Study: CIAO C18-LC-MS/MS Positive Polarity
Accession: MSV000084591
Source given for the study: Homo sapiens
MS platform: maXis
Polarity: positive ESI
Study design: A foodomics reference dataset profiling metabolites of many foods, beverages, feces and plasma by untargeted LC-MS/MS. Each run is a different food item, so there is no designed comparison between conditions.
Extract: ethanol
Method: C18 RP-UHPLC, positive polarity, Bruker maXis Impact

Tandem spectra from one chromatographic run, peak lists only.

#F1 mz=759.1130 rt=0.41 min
m/z | Abund [%]
622.030 | 100
121.066 | 43
138.092 | 20
623.029 | 14
122.068 | 4
540.001 | 3
139.096 | 3

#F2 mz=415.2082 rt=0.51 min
m/z | Abund [%]
331.165 | 100
236.129 | 41
150.094 | 23
332.167 | 20
167.121 | 13
123.045 | 13
234.113 | 10
343.167 | 9
165.057 | 9
253.154 | 9
379.190 | 8
120.078 | 8
179.119 | 7
361.175 | 7
162.092 | 7
70.063 | 6
295.160 | 6
199.113 | 6
181.083 | 5
362.175 | 5
415.213 | 5
216.128 | 5

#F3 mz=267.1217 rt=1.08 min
m/z | Abund [%]
137.061 | 100
250.145 | 22
179.073 | 11
123.080 | 9
138.064 | 6
120.084 | 5
145.105 | 5
121.102 | 5
267.123 | 4
163.113 | 4
109.067 | 4
169.087 | 4
211.094 | 3
147.081 | 3

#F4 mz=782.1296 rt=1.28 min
m/z | Abund [%]
144.081 | 100
622.027 | 21
145.085 | 16
161.110 | 11
623.035 | 5

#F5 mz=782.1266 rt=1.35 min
m/z | Abund [%]
144.081 | 100
622.028 | 26
145.084 | 20
161.107 | 11
623.039 | 4

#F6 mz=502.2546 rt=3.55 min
m/z | Abund [%]
193.050 | 100
310.213 | 76
222.114 | 71
502.253 | 48
293.187 | 25
223.117 | 20
250.109 | 16
177.056 | 16
194.053 | 16
311.219 | 14
181.087 | 11
178.026 | 9
239.142 | 7
165.056 | 6
294.189 | 6
253.146 | 6
193.089 | 6
240.112 | 6
269.136 | 5
252.126 | 5
157.018 | 5
119.047 | 5

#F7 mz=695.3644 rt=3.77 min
m/z | Abund [%]
695.364 | 100
222.113 | 37
293.189 | 18
693.346 | 6
531.317 | 4
209.077 | 3
340.152 | 3
294.185 | 3
223.100 | 3
197.082 | 3
513.302 | 2
421.173 | 2
319.116 | 2
425.181 | 2
123.045 | 2
177.104 | 2
351.176 | 2
112.114 | 2

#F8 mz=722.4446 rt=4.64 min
m/z | Abund [%]
722.447 | 100
197.078 | 10
209.081 | 9
137.057 | 9
343.167 | 8
415.188 | 7
123.041 | 6
237.112 | 6
267.125 | 5
195.100 | 5
255.121 | 5
385.185 | 4
211.097 | 4
297.138 | 4
357.153 | 4
704.440 | 4
403.178 | 4
383.170 | 4
271.206 | 4
207.099 | 4
397.180 | 4
181.085 | 3

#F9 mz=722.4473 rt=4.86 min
m/z | Abund [%]
722.448 | 100
123.042 | 12
137.058 | 10
403.190 | 10
181.085 | 9
253.197 | 7
369.194 | 7
269.141 | 6
401.171 | 6
211.095 | 6
704.437 | 5
271.117 | 5
165.058 | 5
329.150 | 5
197.079 | 5
600.149 | 5
385.185 | 5
416.202 | 4
353.160 | 4
121.103 | 4
209.076 | 4
431.184 | 4

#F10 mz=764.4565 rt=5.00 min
m/z | Abund [%]
764.455 | 100
253.194 | 14
209.081 | 11
123.044 | 9
197.078 | 9
137.059 | 7
171.068 | 6
223.093 | 6
329.152 | 6
385.185 | 5
267.123 | 5
189.077 | 5
255.119 | 5
271.115 | 5
441.208 | 4
165.053 | 4
183.063 | 4
399.176 | 4
213.107 | 4
311.142 | 4
433.200 | 4
404.195 | 4

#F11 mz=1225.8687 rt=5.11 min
m/z | Abund [%]
373.275 | 100
355.264 | 47
356.269 | 23
374.279 | 23
391.284 | 13
407.278 | 7
799.578 | 6
817.583 | 5
818.574 | 3
389.268 | 3

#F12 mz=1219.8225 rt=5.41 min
m/z | Abund [%]
407.280 | 100
389.270 | 82
353.249 | 56
371.259 | 31
408.283 | 29
390.273 | 21
813.548 | 16
354.252 | 13
814.553 | 9
372.263 | 9
335.238 | 7
409.286 | 5
271.171 | 3
391.277 | 3

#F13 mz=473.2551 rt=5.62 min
m/z | Abund [%]
357.280 | 100
358.283 | 28
161.134 | 15
275.201 | 11
163.148 | 10
195.139 | 9
135.118 | 8
149.135 | 8
175.149 | 8
207.139 | 7
201.165 | 7
209.078 | 6
181.125 | 5
359.284 | 5
247.172 | 5
147.118 | 5
289.216 | 5
133.103 | 4
123.042 | 4
95.086 | 4
189.166 | 4
121.102 | 4

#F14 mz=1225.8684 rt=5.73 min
m/z | Abund [%]
373.275 | 100
355.264 | 60
374.279 | 27
817.581 | 25
356.268 | 15
818.585 | 13
391.285 | 7
799.573 | 7
375.281 | 4
800.574 | 4
819.589 | 4

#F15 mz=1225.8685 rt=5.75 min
m/z | Abund [%]
373.275 | 100
355.264 | 62
374.279 | 27
817.583 | 26
356.268 | 15
818.585 | 13
391.286 | 7
799.572 | 7
800.577 | 4
375.281 | 3

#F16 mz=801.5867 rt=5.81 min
m/z | Abund [%]
355.265 | 100
373.274 | 37
356.267 | 27
374.278 | 11
357.274 | 5
337.253 | 5

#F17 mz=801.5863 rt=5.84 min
m/z | Abund [%]
355.264 | 100
356.268 | 53
373.274 | 42
357.278 | 25
123.043 | 25
137.060 | 24
197.080 | 23
374.283 | 20
181.083 | 18
269.139 | 17
209.082 | 14
211.093 | 14
799.399 | 12
121.066 | 12
267.120 | 12
195.099 | 12
237.115 | 11
139.075 | 11
295.151 | 11
397.184 | 11
311.148 | 11
253.137 | 10

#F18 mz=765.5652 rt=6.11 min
m/z | Abund [%]
357.280 | 100
355.264 | 85
373.275 | 72
337.255 | 30
374.278 | 26
358.285 | 25
391.283 | 24
356.267 | 20
392.289 | 8
197.078 | 7
195.100 | 7
338.257 | 7
275.200 | 6
339.267 | 6
209.078 | 6
175.148 | 5
161.133 | 5
181.084 | 5
123.043 | 5
237.112 | 4
247.169 | 4
359.286 | 4

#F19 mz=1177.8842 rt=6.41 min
m/z | Abund [%]
357.280 | 100
358.283 | 26
375.290 | 10
359.286 | 4
339.269 | 3

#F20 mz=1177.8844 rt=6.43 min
m/z | Abund [%]
357.281 | 100
358.283 | 28
375.290 | 10
359.287 | 5

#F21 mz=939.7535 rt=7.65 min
m/z | Abund [%]
639.487 | 100
640.490 | 40
357.232 | 30
339.222 | 23
641.495 | 9
375.244 | 8
358.234 | 6
340.224 | 5

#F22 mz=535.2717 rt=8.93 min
m/z | Abund [%]
535.269 | 100
181.084 | 10
123.042 | 10
123.081 | 10
507.279 | 9
97.066 | 8
533.385 | 7
279.122 | 7
197.080 | 7
255.118 | 6
235.133 | 6
193.083 | 6
137.057 | 6
277.105 | 5
237.111 | 5
533.350 | 5
295.114 | 5
435.252 | 5
251.126 | 5
177.089 | 5
191.069 | 5
282.278 | 4

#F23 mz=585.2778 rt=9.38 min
m/z | Abund [%]
299.140 | 100
329.157 | 25
123.043 | 22
209.079 | 21
181.086 | 18
300.143 | 17
137.058 | 15
223.095 | 13
341.159 | 12
313.163 | 12
237.113 | 11
197.080 | 10
325.161 | 10
558.020 | 10
283.117 | 10
183.063 | 10
123.081 | 10
137.096 | 9
253.106 | 9
267.123 | 8
301.150 | 8
295.155 | 8

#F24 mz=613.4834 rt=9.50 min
m/z | Abund [%]
329.156 | 100
613.483 | 87
123.043 | 78
181.085 | 72
209.078 | 60
313.163 | 46
197.079 | 45
123.080 | 43
195.099 | 42
137.058 | 41
255.123 | 41
311.147 | 40
341.158 | 40
179.070 | 39
351.178 | 36
323.149 | 35
309.168 | 35
237.111 | 35
179.106 | 34
295.150 | 33
335.261 | 32
193.083 | 31

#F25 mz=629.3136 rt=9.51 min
m/z | Abund [%]
123.043 | 100
329.158 | 90
181.084 | 59
197.079 | 51
209.081 | 49
255.121 | 49
183.063 | 41
137.058 | 38
325.163 | 37
195.102 | 35
341.154 | 32
237.111 | 30
267.120 | 29
179.071 | 28
177.092 | 28
223.096 | 28
295.155 | 28
323.146 | 27
327.140 | 26
253.105 | 25
369.189 | 24
271.113 | 23

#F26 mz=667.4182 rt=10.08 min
m/z | Abund [%]
177.055 | 100
145.030 | 19
123.043 | 11
178.061 | 9
123.082 | 8
329.160 | 6
237.111 | 6
223.095 | 5
181.083 | 5
255.122 | 5
137.059 | 4
351.180 | 4
341.160 | 4
179.068 | 4
365.196 | 4
193.084 | 3
195.100 | 3
323.147 | 3
99.047 | 3
165.092 | 3
97.065 | 3
265.105 | 3

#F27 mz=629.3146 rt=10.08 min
m/z | Abund [%]
329.159 | 100
123.043 | 77
137.058 | 57
255.121 | 51
209.079 | 47
181.085 | 44
323.147 | 44
325.164 | 44
195.099 | 43
193.084 | 42
197.078 | 42
237.111 | 39
313.162 | 35
223.093 | 34
183.063 | 33
327.142 | 32
295.155 | 30
267.121 | 29
253.104 | 29
341.157 | 29
113.062 | 29
369.192 | 28

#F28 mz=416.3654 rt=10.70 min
m/z | Abund [%]
151.076 | 100
416.365 | 27
150.068 | 25
191.107 | 21
152.082 | 16
123.081 | 11
177.092 | 7
164.084 | 4
95.086 | 4
209.080 | 4
205.124 | 4
192.112 | 3
135.080 | 3
109.066 | 3
97.067 | 3
119.087 | 3
123.043 | 3

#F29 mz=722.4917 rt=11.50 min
m/z | Abund [%]
551.330 | 100
495.266 | 92
607.392 | 88
663.453 | 60
552.332 | 36
608.394 | 36
496.270 | 32
664.458 | 27
439.205 | 17
685.437 | 14
609.401 | 8
440.207 | 7
553.340 | 6
123.082 | 6
665.457 | 6
497.273 | 5
123.044 | 4
137.059 | 3
686.441 | 3
403.196 | 3
137.098 | 3
383.139 | 3

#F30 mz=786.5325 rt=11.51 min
m/z | Abund [%]
124.088 | 100
607.391 | 51
551.329 | 40
663.452 | 35
495.269 | 27
608.394 | 21
664.455 | 17
552.334 | 14
125.092 | 10
496.274 | 9
387.201 | 7
181.084 | 6
123.081 | 5
237.112 | 5
122.099 | 5
329.162 | 5
439.201 | 4
209.081 | 4
97.067 | 4
137.059 | 4
609.392 | 4
399.197 | 4

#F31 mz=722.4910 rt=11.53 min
m/z | Abund [%]
551.329 | 100
495.267 | 92
607.391 | 87
663.454 | 64
608.394 | 39
552.333 | 36
664.455 | 30
496.271 | 25
439.204 | 18
685.435 | 17
553.336 | 8
609.395 | 8
497.273 | 6
665.461 | 6
440.207 | 5
686.436 | 3

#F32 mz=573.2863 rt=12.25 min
m/z | Abund [%]
329.158 | 100
123.042 | 72
181.085 | 68
313.162 | 63
137.059 | 59
255.120 | 56
197.079 | 51
573.288 | 43
237.109 | 43
209.080 | 38
571.478 | 32
183.065 | 32
311.150 | 30
211.098 | 30
235.135 | 29
195.100 | 24
295.155 | 23
571.302 | 23
223.097 | 23
267.121 | 23
369.186 | 21
253.105 | 20

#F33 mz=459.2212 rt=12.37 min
m/z | Abund [%]
123.043 | 100
255.123 | 68
137.058 | 54
181.084 | 49
183.063 | 44
269.138 | 41
195.100 | 33
197.080 | 33
329.158 | 28
325.163 | 23
251.127 | 20
457.324 | 20
237.109 | 20
295.153 | 19
223.098 | 18
139.076 | 18
221.119 | 18
297.131 | 17
211.093 | 16
253.140 | 16
457.234 | 16
209.078 | 16

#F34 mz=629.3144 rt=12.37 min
m/z | Abund [%]
329.158 | 100
255.120 | 48
123.042 | 47
181.085 | 34
197.080 | 30
313.165 | 25
325.163 | 24
209.079 | 24
341.160 | 22
195.100 | 21
237.112 | 20
267.121 | 19
311.148 | 19
251.125 | 18
323.149 | 18
309.131 | 17
137.058 | 17
627.332 | 17
369.186 | 17
221.115 | 16
385.187 | 16
183.064 | 16

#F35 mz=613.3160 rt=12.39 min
m/z | Abund [%]
329.158 | 100
123.043 | 80
181.086 | 62
197.079 | 55
209.079 | 53
237.109 | 52
295.152 | 49
255.120 | 47
195.100 | 46
313.165 | 45
137.059 | 44
223.094 | 43
341.158 | 41
311.145 | 41
323.147 | 35
193.087 | 29
179.068 | 29
613.319 | 28
611.307 | 27
267.120 | 25
309.131 | 24
369.188 | 23

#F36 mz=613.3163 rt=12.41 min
m/z | Abund [%]
329.158 | 100
123.043 | 90
181.084 | 88
295.152 | 59
313.162 | 59
195.100 | 54
197.078 | 52
255.120 | 51
307.154 | 43
237.112 | 42
341.158 | 41
137.058 | 40
325.164 | 40
295.119 | 39
209.079 | 39
223.095 | 36
253.103 | 36
311.148 | 36
369.189 | 34
183.064 | 32
611.305 | 31
309.166 | 29

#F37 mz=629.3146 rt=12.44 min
m/z | Abund [%]
329.158 | 100
123.043 | 64
255.121 | 38
341.158 | 37
195.100 | 35
313.165 | 35
181.085 | 30
137.059 | 30
323.146 | 27
197.081 | 26
183.064 | 25
325.164 | 24
237.112 | 24
209.079 | 22
311.146 | 21
295.153 | 21
211.093 | 20
179.070 | 20
330.159 | 18
193.083 | 17
281.138 | 16
627.326 | 16

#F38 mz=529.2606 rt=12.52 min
m/z | Abund [%]
123.043 | 100
209.077 | 71
137.058 | 55
181.084 | 54
197.080 | 46
283.115 | 40
267.121 | 38
195.100 | 37
183.062 | 36
193.083 | 32
255.121 | 32
207.099 | 30
223.098 | 30
529.260 | 29
179.068 | 27
179.108 | 26
237.110 | 25
235.129 | 25
253.105 | 25
239.125 | 24
527.243 | 21
271.117 | 21

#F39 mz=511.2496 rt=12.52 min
m/z | Abund [%]
123.042 | 100
209.081 | 52
193.084 | 48
237.110 | 40
181.086 | 38
195.101 | 38
267.121 | 33
179.069 | 32
137.059 | 31
223.096 | 29
251.126 | 26
509.263 | 25
207.101 | 24
511.251 | 24
265.104 | 23
235.131 | 22
295.150 | 22
197.082 | 21
255.128 | 18
249.111 | 18
381.190 | 17
253.142 | 16

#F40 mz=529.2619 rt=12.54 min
m/z | Abund [%]
123.043 | 100
197.079 | 45
181.084 | 42
209.079 | 38
255.120 | 37
223.095 | 36
183.064 | 32
137.058 | 31
267.122 | 30
237.112 | 29
211.095 | 28
329.158 | 25
195.101 | 23
265.106 | 21
271.117 | 20
179.067 | 19
283.115 | 19
325.164 | 18
529.269 | 17
527.285 | 17
193.084 | 16
238.115 | 14

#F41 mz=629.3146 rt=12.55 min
m/z | Abund [%]
329.159 | 100
137.058 | 45
123.043 | 40
255.120 | 37
313.163 | 36
209.080 | 36
181.085 | 33
311.150 | 29
197.080 | 27
341.160 | 26
323.146 | 25
195.102 | 24
237.112 | 23
193.084 | 23
325.161 | 22
387.201 | 22
183.062 | 22
223.094 | 17
629.314 | 16
179.069 | 15
253.103 | 14
343.174 | 14

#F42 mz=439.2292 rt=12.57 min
m/z | Abund [%]
123.043 | 100
209.079 | 90
181.084 | 59
439.231 | 55
437.214 | 55
193.084 | 53
267.121 | 49
237.112 | 45
191.068 | 43
223.094 | 41
121.064 | 37
179.070 | 36
177.091 | 32
179.104 | 30
221.117 | 30
251.129 | 29
309.168 | 28
265.102 | 27
295.153 | 27
249.108 | 25
163.074 | 25
235.132 | 23

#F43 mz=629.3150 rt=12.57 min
m/z | Abund [%]
329.158 | 100
123.043 | 91
255.122 | 52
195.101 | 48
209.080 | 43
197.080 | 39
325.163 | 38
181.084 | 37
311.146 | 35
323.149 | 31
183.064 | 29
387.196 | 24
313.160 | 23
627.534 | 23
341.158 | 22
137.059 | 22
237.111 | 21
343.173 | 21
295.151 | 21
271.117 | 20
223.095 | 19
357.152 | 19

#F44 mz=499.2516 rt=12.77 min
m/z | Abund [%]
123.043 | 100
255.122 | 95
181.084 | 90
197.079 | 63
137.058 | 62
177.088 | 58
195.099 | 55
237.110 | 54
223.095 | 52
253.105 | 49
183.064 | 48
209.079 | 46
499.255 | 42
163.075 | 41
235.132 | 40
497.270 | 39
179.070 | 39
193.083 | 38
267.122 | 37
251.126 | 37
295.150 | 34
279.122 | 33

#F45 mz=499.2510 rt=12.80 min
m/z | Abund [%]
123.043 | 100
255.121 | 77
181.084 | 52
237.111 | 50
197.080 | 48
183.066 | 48
137.058 | 48
223.093 | 46
209.078 | 44
193.084 | 42
195.099 | 40
177.090 | 36
179.107 | 35
179.070 | 34
251.125 | 31
163.074 | 28
253.142 | 28
499.251 | 27
235.132 | 26
267.121 | 26
251.090 | 26
295.153 | 26

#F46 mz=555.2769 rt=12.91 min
m/z | Abund [%]
123.042 | 100
181.087 | 64
209.080 | 57
197.079 | 40
255.122 | 39
237.111 | 38
223.095 | 37
137.059 | 36
295.151 | 35
553.294 | 35
251.125 | 32
311.148 | 31
293.138 | 30
193.086 | 30
179.070 | 30
195.100 | 30
267.121 | 29
253.106 | 28
295.116 | 27
235.134 | 26
283.113 | 25
253.138 | 22

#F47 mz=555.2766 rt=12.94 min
m/z | Abund [%]
181.085 | 100
123.043 | 94
237.111 | 75
195.101 | 55
209.080 | 54
313.163 | 53
255.122 | 51
137.059 | 51
267.122 | 50
295.154 | 46
251.127 | 44
553.301 | 42
197.079 | 41
223.094 | 41
193.085 | 39
179.068 | 38
555.282 | 38
235.132 | 35
177.091 | 33
293.135 | 32
311.149 | 30
283.118 | 29

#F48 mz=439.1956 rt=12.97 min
m/z | Abund [%]
123.043 | 100
209.079 | 61
237.111 | 53
181.084 | 49
223.094 | 45
267.123 | 40
251.127 | 38
193.085 | 34
177.090 | 32
121.062 | 31
163.074 | 30
183.065 | 30
307.153 | 29
437.213 | 28
179.068 | 28
255.119 | 28
437.243 | 27
253.107 | 25
207.100 | 25
179.105 | 25
235.130 | 25
191.069 | 25

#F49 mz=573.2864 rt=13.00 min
m/z | Abund [%]
329.157 | 100
123.043 | 81
255.122 | 73
181.085 | 69
197.081 | 63
195.100 | 59
137.057 | 58
209.079 | 49
313.161 | 48
237.111 | 45
183.063 | 41
311.147 | 34
573.288 | 31
211.096 | 28
295.154 | 27
223.095 | 25
325.160 | 24
193.084 | 24
571.475 | 22
253.143 | 21
235.132 | 21
571.291 | 21

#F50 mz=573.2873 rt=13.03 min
m/z | Abund [%]
123.043 | 100
329.157 | 94
255.120 | 71
181.085 | 63
197.078 | 57
209.079 | 50
195.101 | 43
237.111 | 43
137.058 | 38
183.065 | 34
251.125 | 33
295.150 | 32
223.095 | 31
313.163 | 29
179.068 | 29
311.147 | 25
253.143 | 25
211.093 | 23
253.106 | 22
267.122 | 22
571.306 | 21
281.139 | 21

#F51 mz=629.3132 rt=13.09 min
m/z | Abund [%]
329.159 | 100
123.042 | 58
181.086 | 49
313.162 | 48
209.079 | 45
197.079 | 43
237.110 | 40
255.121 | 40
325.165 | 38
137.058 | 38
183.064 | 37
341.159 | 36
195.099 | 34
311.148 | 31
323.147 | 30
193.085 | 28
253.105 | 27
295.153 | 25
267.121 | 25
179.070 | 23
627.329 | 22
327.178 | 21

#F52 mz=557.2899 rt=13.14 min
m/z | Abund [%]
181.085 | 100
123.042 | 94
195.101 | 54
197.079 | 54
311.147 | 47
237.110 | 47
295.151 | 40
209.079 | 38
183.063 | 36
557.291 | 36
313.164 | 36
235.133 | 35
255.123 | 34
193.085 | 33
555.306 | 33
555.280 | 32
137.058 | 31
251.127 | 30
223.094 | 30
297.132 | 29
211.095 | 27
249.111 | 26

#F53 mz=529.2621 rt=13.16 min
m/z | Abund [%]
209.080 | 100
123.042 | 87
181.084 | 74
255.122 | 60
267.122 | 57
195.099 | 48
193.085 | 46
197.080 | 44
211.094 | 41
223.095 | 40
237.110 | 35
137.059 | 35
283.115 | 34
527.285 | 29
269.139 | 29
253.106 | 27
179.068 | 27
529.261 | 25
341.159 | 24
281.139 | 23
339.176 | 23
337.163 | 23
